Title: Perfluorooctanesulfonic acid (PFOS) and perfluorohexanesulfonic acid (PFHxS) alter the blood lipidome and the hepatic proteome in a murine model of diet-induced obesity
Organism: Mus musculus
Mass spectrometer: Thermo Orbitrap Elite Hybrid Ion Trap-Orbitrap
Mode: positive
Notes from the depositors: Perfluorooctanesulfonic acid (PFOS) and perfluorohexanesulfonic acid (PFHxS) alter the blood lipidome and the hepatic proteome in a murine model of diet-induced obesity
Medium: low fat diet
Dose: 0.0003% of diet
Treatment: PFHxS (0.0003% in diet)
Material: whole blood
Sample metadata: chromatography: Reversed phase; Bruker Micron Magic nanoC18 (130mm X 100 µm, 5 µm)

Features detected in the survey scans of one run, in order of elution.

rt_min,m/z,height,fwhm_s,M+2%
51.36,525.374,9.5e3,45,-
51.36,745.592,8.3e3,45,-
51.36,766.537,8.1e3,24,-
51.36,689.557,7.9e3,36,-
51.36,784.507,6.6e3,33,-
51.36,719.540,6.3e3,49,-
51.36,798.598,6.0e3,24,-
51.36,566.321,5.6e3,28,-
51.36,522.355,5.5e3,41,-
51.36,546.353,5.1e3,24,-
51.36,772.548,4.9e3,25,-
51.43,622.406,1.1e4,61,-
51.43,542.321,8.3e3,41,-
51.43,381.297,7.3e3,53,-
51.49,401.021,5.8e3,33,-
51.56,604.537,7.0e3,124,-
51.56,367.320,3.7e3,63,-
51.63,364.261,6.1e3,67,-
51.63,391.091,3.7e3,17,-
51.70,392.090,2.5e3,25,-
51.70,370.085,1.6e3,45,-
51.70,377.175,1.3e3,32,-
51.77,392.292,1.5e4,106,-
51.77,603.534,1.4e4,154,-
51.77,482.324,2.4e3,110,-
51.77,625.517,2.1e3,106,-
51.77,450.297,1.5e3,18,-
51.77,599.502,1.2e3,97,-
51.83,629.548,4.2e3,109,-
51.97,569.341,1.4e3,20,-
51.97,372.166,1.1e3,42,-
52.00,550.327,1.4e3,25,-
52.00,429.577,7.8e2,20,-
52.09,365.305,9.6e2,21,-
52.12,419.038,1.1e3,18,-
52.16,816.644,8.5e2,15,-
52.19,371.162,5.2e3,74,-
52.32,785.512,1.3e3,110,-
52.32,493.111,1.3e3,15,-
52.39,471.130,1.2e4,25,-
52.39,449.149,8.8e3,25,-
52.39,359.070,2.3e3,46,-
52.39,413.077,8.5e2,32,-
52.46,506.087,1.2e3,101,-
52.46,626.521,9.5e2,26,-
52.46,842.588,8.7e2,36,-
52.46,811.527,7.7e2,26,-
52.54,399.080,6.1e3,54,-
52.54,387.193,5.6e3,38,-
52.54,367.194,2.8e3,59,-
52.54,365.145,2.5e3,43,-
52.54,625.084,2.1e3,54,-
52.54,591.534,1.5e3,91,-
52.54,575.095,1.4e3,64,-
52.54,799.180,9.2e2,37,-
52.54,369.989,8.8e2,49,-
52.60,494.324,1.1e4,35,-
52.60,495.128,8.3e3,60,-
52.60,476.313,7.7e3,38,-
52.60,377.091,7.6e3,80,-
52.60,597.059,4.1e3,61,23
52.60,505.347,3.6e3,68,-
52.60,507.121,3.2e3,60,-
52.60,371.264,1.9e3,44,-
52.60,383.156,1.6e3,51,-
52.60,379.161,1.6e3,58,-
52.60,625.198,1.5e3,101,-
52.60,481.262,1.3e3,59,-
52.60,443.928,1.2e3,36,-
52.60,412.778,1.1e3,39,-
52.60,420.993,1.0e3,59,-
52.60,744.552,9.2e2,33,-
52.60,441.297,8.7e2,49,-
52.68,571.549,7.6e3,76,-
52.68,465.250,2.4e3,59,-
52.68,439.341,1.6e3,95,-
52.68,516.305,1.3e3,47,-
52.68,530.137,1.2e3,66,-
52.68,464.349,1.1e3,39,-
52.74,357.146,4.9e3,55,-
52.74,399.769,3.5e3,43,-
52.74,369.140,2.6e3,51,-
52.74,913.141,1.7e3,75,-
52.74,367.882,1.4e3,45,-
52.74,487.104,1.2e3,38,-
52.74,626.195,1.2e3,68,-
52.74,774.596,1.1e3,74,-
52.74,857.513,1.0e3,85,-
52.79,506.360,1.0e4,66,-
52.79,436.890,4.3e3,54,-
52.79,630.552,1.9e3,104,-
52.79,410.167,1.7e3,41,-
52.79,620.943,1.5e3,51,-
52.79,408.909,1.4e3,47,-
52.79,597.928,1.3e3,25,-
52.86,504.344,1.4e4,63,-
52.86,526.328,1.1e4,38,-
52.86,418.880,9.4e3,50,-
52.86,459.906,6.9e3,51,-
52.86,575.502,6.7e3,106,-
52.86,392.157,4.4e3,42,-
52.86,544.908,3.8e3,47,-
52.86,351.130,3.3e3,51,-
52.86,579.917,2.8e3,29,-
52.86,550.489,1.9e3,97,-
52.86,572.553,1.7e3,80,-
52.86,650.438,1.4e3,76,-
52.90,406.172,1.5e3,61,-
52.90,594.375,1.4e3,88,-
52.90,938.538,1.2e3,73,-
52.90,834.587,1.1e3,111,-
52.90,691.136,1.0e3,76,-
52.90,708.541,1.0e3,38,-
52.90,769.593,1.0e3,40,-
52.90,420.188,9.1e2,29,-
52.95,912.522,4.6e3,72,-
52.95,424.897,3.0e3,58,-
52.95,911.144,2.6e3,96,-
52.95,477.917,1.9e3,55,-
52.95,454.901,1.2e3,79,-
52.95,608.392,1.2e3,55,-
52.95,618.375,9.8e2,38,-
52.95,836.539,9.7e2,35,-
52.95,773.624,9.2e2,29,-
53.02,616.176,1.6e3,87,-
53.02,656.318,1.6e3,92,-
53.02,632.391,1.3e3,31,-
53.02,767.135,1.2e3,51,-
53.02,672.278,1.1e3,11,-
53.02,1057.294,9.9e2,14,-
53.02,839.561,9.9e2,113,-
53.07,549.486,4.5e3,97,-
53.07,464.313,2.4e3,55,-
53.07,601.518,2.1e3,97,-
53.07,554.853,1.8e3,56,-
53.07,569.539,1.8e3,68,-
53.07,755.619,9.5e2,35,-
53.07,733.621,8.6e2,45,-
53.09,579.523,2.4e3,105,-
53.09,432.884,1.6e3,30,-
53.09,677.296,1.3e3,101,-
53.09,452.076,1.3e3,42,-
53.09,652.381,1.2e3,26,-
53.09,359.240,1.1e3,66,-
53.17,764.542,2.5e3,73,-
53.17,627.533,2.2e3,100,-
53.17,435.308,1.3e3,88,-
53.17,676.545,1.3e3,103,-
53.17,855.513,1.2e3,74,-
53.17,543.324,1.1e3,43,-
53.17,861.526,1.1e3,53,-
53.17,504.306,1.0e3,26,-
53.17,693.562,1.0e3,19,-
53.17,690.562,8.5e2,47,-
53.17,842.154,8.4e2,55,-
53.22,471.131,1.3e4,15,-
53.22,357.072,1.0e4,9,-
53.22,433.088,5.7e3,9,-
53.22,655.314,4.2e3,68,-
53.22,576.505,2.7e3,93,-
53.22,636.422,2.5e3,70,-
53.22,601.088,2.4e3,15,-
53.22,790.246,2.3e3,95,48
53.22,528.344,1.9e3,26,-
53.22,581.284,1.6e3,18,-
53.22,493.113,1.3e3,17,-
53.22,794.625,1.2e3,69,-
53.22,465.083,1.1e3,41,-
53.22,523.114,9.7e2,51,-
53.24,449.149,6.3e3,23,-
53.24,546.355,4.2e3,39,-
53.24,425.288,3.2e3,51,-
53.24,623.409,3.1e3,83,-
53.24,913.526,2.3e3,70,-
53.24,664.417,1.7e3,59,-
53.24,414.270,1.6e3,83,-
53.24,856.568,1.6e3,87,-
53.24,599.252,1.4e3,83,-
53.24,622.370,1.4e3,56,-
53.24,523.358,1.2e3,42,-
53.24,597.154,1.2e3,107,-
53.24,800.158,1.2e3,93,-
53.24,858.584,1.1e3,97,-
53.24,799.566,1.1e3,119,-
53.24,543.117,9.9e2,17,-
53.24,580.360,9.6e2,26,-
53.24,767.463,9.3e2,40,-
53.24,603.139,8.9e2,12,-
53.24,729.590,8.8e2,78,-
53.24,857.202,8.7e2,23,-
53.29,895.227,1.2e3,72,-
53.29,819.210,9.5e2,67,-
53.29,848.563,9.5e2,61,-
53.32,912.144,2.0e3,90,-
53.32,832.568,1.9e3,104,-
53.32,805.263,1.4e3,67,-
53.32,559.303,1.2e3,51,-
53.32,792.565,1.0e3,43,-
53.38,982.255,1.7e3,111,-
53.38,799.181,1.5e3,38,-
53.38,653.142,1.2e3,59,-
53.38,802.162,1.0e3,46,-
53.38,910.236,9.3e2,64,-
53.38,368.992,8.5e2,37,-
53.38,595.881,6.8e2,22,-
53.38,1152.282,6.4e2,50,-
53.45,1185.307,1.4e3,52,-
53.45,842.590,8.5e2,43,-
53.45,719.541,7.3e2,41,-
53.45,728.144,6.5e2,50,-
53.49,500.933,1.3e3,30,-
53.49,806.261,9.1e2,37,-
53.57,539.953,9.7e2,59,-
53.57,371.316,7.6e2,49,-
53.57,1153.280,6.3e2,23,-
53.61,666.398,1.9e3,19,-
53.61,680.414,1.9e3,18,-
53.61,1188.306,1.3e3,52,-
53.61,668.413,1.2e3,16,-
53.61,968.247,1.2e3,59,-
53.61,877.198,1.2e3,40,-
53.61,1116.285,9.9e2,61,-
53.61,650.402,8.8e2,20,-
53.61,1042.267,8.2e2,30,-
53.61,692.415,8.0e2,41,-
53.61,706.429,6.9e2,9,-
53.64,1146.325,4.7e3,82,-
53.64,983.256,1.4e3,92,-
53.64,1220.344,1.3e3,74,-
53.64,800.183,1.0e3,46,-
53.64,947.219,9.8e2,52,62
53.64,666.210,6.4e2,37,-
53.64,432.068,6.2e2,32,-
53.68,998.287,1.4e4,81,73
53.68,850.250,7.2e3,73,55
53.68,836.199,2.9e3,68,67
53.68,702.213,2.5e3,48,-
53.68,1221.345,1.8e3,69,70
53.68,730.159,1.4e3,75,-
53.68,908.238,1.4e3,63,-
53.68,1006.242,1.1e3,45,-
53.68,761.204,1.1e3,67,-
53.68,687.182,1.1e3,73,-
53.68,727.144,1.0e3,39,-
53.68,1057.295,8.6e2,59,-
53.68,846.548,8.5e2,50,-
53.68,793.245,7.5e2,14,-
53.68,859.588,6.4e2,16,-
53.68,723.437,6.4e2,22,-
53.68,857.204,6.1e2,43,-
53.73,1072.306,2.8e3,85,88
53.73,833.572,1.0e3,58,-
53.73,818.257,7.0e2,47,-
53.73,729.141,6.4e2,29,-
53.80,808.580,3.5e3,33,-
53.80,654.124,1.2e3,91,-
53.80,803.159,9.1e2,50,-
53.80,361.032,7.8e2,34,-
53.80,359.240,6.9e2,12,-
53.80,522.346,6.6e2,56,-
53.80,819.256,6.3e2,15,-
53.84,909.238,1.0e3,37,-
53.84,704.211,9.4e2,50,-
53.84,934.221,6.9e2,54,-
53.84,449.096,6.3e2,23,-
53.91,391.284,1.2e3,90,-
53.91,688.180,7.7e2,37,-
53.91,911.236,7.1e2,31,-
53.97,686.182,2.0e3,82,-
53.99,1003.283,1.6e3,56,-
53.99,359.064,6.3e2,24,-
54.04,417.040,7.0e2,27,-
54.04,1077.262,6.8e2,12,-
54.04,611.375,6.3e2,15,-
54.04,679.411,6.3e2,35,-
54.25,516.905,6.6e2,44,-
54.28,430.888,3.8e3,17,-
54.28,432.885,3.3e3,17,-
54.28,428.891,2.2e3,17,-
54.28,518.321,8.3e2,14,-
54.30,434.882,1.3e3,17,-
54.46,449.121,7.0e2,57,-
54.73,464.150,6.6e2,49,-
54.80,430.888,9.4e3,6,-
54.80,432.885,7.8e3,6,-
54.80,428.891,3.8e3,7,-
54.80,434.882,2.7e3,9,-
54.80,452.870,1.4e3,6,-
